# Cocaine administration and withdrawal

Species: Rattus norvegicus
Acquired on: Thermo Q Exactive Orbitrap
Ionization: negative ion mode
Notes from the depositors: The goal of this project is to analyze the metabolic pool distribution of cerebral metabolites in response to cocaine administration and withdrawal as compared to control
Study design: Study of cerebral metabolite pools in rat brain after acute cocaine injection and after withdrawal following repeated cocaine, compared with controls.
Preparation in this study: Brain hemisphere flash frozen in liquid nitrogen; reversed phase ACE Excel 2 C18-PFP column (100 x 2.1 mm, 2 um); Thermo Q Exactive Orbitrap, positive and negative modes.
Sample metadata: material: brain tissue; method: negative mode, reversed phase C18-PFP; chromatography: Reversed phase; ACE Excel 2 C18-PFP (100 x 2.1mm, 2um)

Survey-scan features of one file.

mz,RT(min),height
706.8,5.79,5.7e3
674.7,5.80,2.8e4
897.7,5.80,2.5e4
518.5,5.80,2.0e4
919.4,5.80,1.8e4
998.0,5.80,1.4e4
250.5,5.80,1.2e4
963.3,5.80,9.9e3
699.6,5.80,9.2e3
829.2,5.80,8.5e3
976.5,5.80,7.9e3
732.7,5.80,6.8e3
197.1,5.80,5.8e3
982.6,5.81,1.4e4
273.1,5.81,1.4e4
984.8,5.81,1.3e4
565.6,5.81,1.1e4
936.3,5.81,1.1e4
799.6,5.81,6.3e3
965.7,5.81,1.6e4
291.3,5.81,1.5e4
922.6,5.81,1.4e4
982.0,5.81,1.3e4
397.2,5.81,1.2e4
228.9,5.81,1.1e4
726.5,5.81,7.9e3
653.0,5.81,7.3e3
651.7,5.81,6.3e3
328.3,5.81,6.1e3
916.2,5.82,2.0e4
899.8,5.82,1.6e4
382.9,5.82,1.5e4
173.0,5.82,1.3e4
971.8,5.82,1.1e4
636.6,5.82,9.1e3
555.7,5.82,8.0e3
249.2,5.82,7.8e3
641.5,5.82,7.1e3
242.6,5.82,6.2e3
918.3,5.83,2.0e4
